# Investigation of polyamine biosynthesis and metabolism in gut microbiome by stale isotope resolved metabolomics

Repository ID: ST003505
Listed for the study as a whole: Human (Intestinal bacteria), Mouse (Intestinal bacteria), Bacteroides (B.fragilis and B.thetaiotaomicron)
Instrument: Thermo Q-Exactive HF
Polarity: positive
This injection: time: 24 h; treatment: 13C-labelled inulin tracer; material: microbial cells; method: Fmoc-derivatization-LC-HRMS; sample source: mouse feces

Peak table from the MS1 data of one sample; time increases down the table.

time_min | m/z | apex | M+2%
4.42 | 101.096 | 1.9e6 | -
4.42 | 81.070 | 2.4e6 | -
4.42 | 130.154 | 9.8e5 | -
4.42 | 130.123 | 7.4e5 | -
4.43 | 88.076 | 6.6e5 | -
4.43 | 114.091 | 2.7e6 | -
4.43 | 149.045 | 5.9e5 | -
4.44 | 130.155 | 9.6e5 | -
4.44 | 120.024 | 9.4e5 | -
4.44 | 174.185 | 7.3e5 | -
4.44 | 136.021 | 1.7e6 | -
4.46 | 689.433 | 1.4e6 | -
4.47 | 91.039 | 1.9e6 | -
4.47 | 229.154 | 1.7e6 | -
4.47 | 129.127 | 9.2e5 | -
4.47 | 121.101 | 8.4e5 | -
4.47 | 377.189 | 7.4e5 | -
4.47 | 153.127 | 3.3e6 | -
4.47 | 79.055 | 1.9e6 | -
4.47 | 461.286 | 1.6e6 | 5
4.48 | 279.673 | 7.6e5 | -
4.48 | 690.436 | 5.4e5 | -
4.49 | 114.091 | 2.8e6 | -
4.49 | 346.223 | 1.6e6 | -
4.49 | 120.024 | 8.0e5 | -
4.50 | 136.021 | 1.8e6 | -
4.50 | 139.112 | 1.5e6 | -
4.50 | 130.155 | 8.8e5 | -
4.50 | 143.039 | 7.2e5 | -
4.51 | 79.055 | 1.8e6 | -
4.51 | 120.024 | 8.7e5 | -
4.51 | 284.139 | 7.5e5 | -
4.51 | 85.065 | 1.1e6 | -
4.52 | 116.053 | 1.7e6 | -
4.52 | 115.112 | 1.2e6 | -
4.53 | 81.070 | 2.4e6 | -
4.53 | 149.045 | 5.9e5 | -
4.54 | 130.123 | 7.3e5 | -
4.55 | 130.154 | 1.1e6 | -
4.55 | 318.673 | 1.7e6 | -
4.55 | 130.154 | 9.4e5 | -
4.56 | 79.055 | 1.9e6 | -
4.56 | 636.338 | 1.9e6 | 9
4.57 | 758.407 | 3.7e6 | 10
4.57 | 136.021 | 1.8e6 | -
4.57 | 118.086 | 8.6e5 | -
4.58 | 473.275 | 2.0e6 | 4
4.58 | 137.132 | 1.0e6 | -
4.60 | 130.155 | 8.8e5 | -
4.62 | 114.091 | 2.9e6 | -
4.62 | 79.055 | 2.0e6 | -
4.62 | 91.039 | 1.8e6 | -
4.62 | 101.096 | 1.7e6 | -
4.62 | 149.045 | 6.7e5 | -
4.63 | 622.322 | 5.4e5 | -
4.64 | 130.154 | 9.9e5 | -
4.64 | 149.045 | 6.7e5 | -
4.64 | 136.021 | 1.6e6 | -
4.65 | 158.961 | 5.8e5 | -
4.65 | 370.239 | 5.6e5 | -
4.67 | 368.233 | 1.1e6 | -
4.68 | 114.091 | 2.8e6 | -
4.69 | 89.060 | 3.7e6 | -
4.69 | 91.039 | 1.9e6 | -
4.70 | 79.055 | 1.9e6 | -
4.70 | 265.652 | 7.2e5 | -
4.70 | 139.112 | 1.6e6 | -
4.71 | 179.063 | 1.4e6 | 5
4.71 | 130.154 | 9.7e5 | -
4.71 | 87.081 | 8.2e5 | -
4.71 | 131.156 | 6.2e5 | -
4.71 | 80.050 | 1.3e6 | -
4.71 | 130.123 | 8.0e5 | -
4.71 | 149.045 | 5.7e5 | -
4.72 | 102.092 | 7.0e5 | -
4.74 | 130.154 | 9.5e5 | -
4.74 | 305.116 | 5.9e5 | -
4.75 | 149.045 | 5.8e5 | -
4.76 | 109.101 | 7.6e5 | -
4.78 | 513.286 | 9.8e5 | -
4.79 | 136.021 | 1.8e6 | -
4.79 | 217.107 | 2.9e6 | -
4.79 | 130.122 | 7.5e5 | -
4.80 | 173.081 | 7.1e5 | -
4.80 | 149.045 | 6.0e5 | -
4.81 | 79.055 | 1.8e6 | -
4.82 | 139.112 | 1.5e6 | -
4.82 | 284.139 | 1.0e6 | -
4.82 | 149.045 | 5.8e5 | -
4.83 | 213.159 | 1.9e6 | -
4.83 | 247.128 | 5.4e5 | -
4.83 | 81.070 | 2.3e6 | -
4.83 | 101.096 | 1.7e6 | -
4.83 | 87.081 | 8.1e5 | -
4.86 | 91.039 | 1.8e6 | -
4.86 | 130.154 | 1.2e6 | -
4.86 | 113.096 | 5.6e5 | -
4.87 | 228.232 | 5.2e5 | -
4.87 | 149.045 | 5.7e5 | -
4.88 | 321.130 | 1.1e6 | -
4.88 | 345.210 | 1.0e6 | -
4.88 | 130.123 | 7.9e5 | -
4.88 | 373.303 | 5.7e5 | -
4.90 | 411.223 | 2.8e6 | -
4.90 | 129.055 | 1.2e6 | -
4.90 | 821.439 | 2.6e6 | -
4.90 | 147.065 | 9.7e5 | -
4.90 | 119.086 | 8.8e5 | -
4.91 | 107.086 | 6.6e5 | -
4.93 | 843.421 | 6.2e5 | -
4.93 | 401.762 | 8.0e5 | -
4.94 | 101.096 | 1.7e6 | -
4.94 | 330.061 | 1.2e6 | 8
4.94 | 108.053 | 9.0e5 | -
4.94 | 87.045 | 6.8e5 | -
4.95 | 91.039 | 1.8e6 | -
4.95 | 79.055 | 1.9e6 | -
4.95 | 101.096 | 1.6e6 | -
4.95 | 83.086 | 6.4e5 | -
4.96 | 104.050 | 3.3e6 | -
4.96 | 149.045 | 6.5e5 | -
4.97 | 614.302 | 2.0e6 | 9
4.97 | 130.123 | 6.9e5 | -
4.97 | 81.070 | 2.3e6 | -
4.97 | 136.021 | 1.7e6 | -
4.97 | 139.112 | 1.5e6 | -
4.98 | 114.091 | 2.8e6 | -
4.98 | 95.086 | 7.2e5 | -
4.99 | 104.050 | 3.8e6 | -
4.99 | 79.055 | 1.8e6 | -
4.99 | 101.096 | 1.6e6 | -
4.99 | 261.144 | 7.1e5 | -
4.99 | 149.045 | 7.0e5 | -
4.99 | 257.938 | 8.2e5 | -
5.01 | 310.165 | 1.3e6 | -
5.01 | 627.316 | 1.0e6 | -
5.01 | 149.045 | 7.1e5 | -
5.01 | 607.334 | 5.7e5 | -
5.02 | 83.086 | 7.1e5 | -
5.03 | 135.080 | 1.2e6 | -
5.05 | 234.206 | 2.3e6 | -
5.05 | 344.181 | 5.4e5 | -
5.06 | 243.087 | 8.7e5 | -
5.06 | 180.089 | 7.1e5 | -
5.06 | 453.241 | 6.4e5 | -
5.06 | 91.039 | 1.8e6 | -
5.06 | 101.096 | 1.7e6 | -
5.06 | 149.045 | 7.0e5 | -
5.06 | 97.101 | 6.0e5 | -
5.07 | 506.239 | 2.2e6 | 6
5.07 | 136.021 | 1.9e6 | -
5.07 | 650.849 | 9.2e5 | -
5.07 | 564.325 | 5.7e5 | -
5.07 | 328.161 | 3.1e6 | -
5.08 | 130.154 | 1.2e6 | -
5.08 | 130.123 | 7.9e5 | -
5.08 | 179.118 | 7.8e5 | -
5.10 | 104.050 | 3.0e6 | -
5.10 | 83.086 | 7.0e5 | -
5.10 | 107.070 | 5.8e5 | -
5.10 | 306.263 | 9.3e5 | -
5.10 | 131.156 | 6.1e5 | -
5.11 | 889.480 | 1.4e6 | 18
5.11 | 79.055 | 1.4e6 | -
5.11 | 278.232 | 1.2e6 | -
5.11 | 962.496 | 1.1e6 | 17
5.11 | 214.049 | 1.0e6 | -
5.13 | 108.053 | 1.1e6 | -
5.13 | 163.133 | 2.1e6 | -
5.13 | 139.112 | 1.4e6 | -
5.14 | 125.096 | 5.4e5 | -
5.15 | 146.060 | 7.6e5 | -
5.15 | 247.144 | 5.7e5 | -
5.16 | 101.096 | 1.7e6 | -
5.16 | 130.123 | 6.2e5 | -
5.17 | 215.157 | 2.4e6 | 5
5.17 | 79.055 | 1.8e6 | -
5.17 | 118.065 | 9.2e5 | -
5.18 | 104.050 | 3.5e6 | -
5.18 | 130.154 | 1.2e6 | -
5.18 | 97.065 | 5.8e5 | -
5.19 | 91.039 | 1.8e6 | -
5.19 | 149.045 | 6.1e5 | -
5.19 | 136.021 | 1.8e6 | -
5.20 | 102.128 | 2.0e6 | -
5.21 | 81.070 | 2.3e6 | -
5.21 | 219.057 | 8.4e5 | -
5.22 | 139.112 | 1.5e6 | -
5.23 | 101.096 | 1.7e6 | -
5.23 | 358.691 | 5.7e5 | -
5.24 | 130.154 | 1.2e6 | -
5.25 | 136.021 | 1.8e6 | -
5.26 | 130.123 | 7.4e5 | -
5.27 | 79.055 | 1.6e6 | -
5.27 | 85.065 | 9.5e5 | -
5.30 | 87.081 | 8.6e5 | -
5.30 | 104.050 | 3.4e6 | -
5.30 | 79.055 | 1.8e6 | -
5.30 | 149.045 | 5.9e5 | -
5.31 | 136.021 | 1.7e6 | -
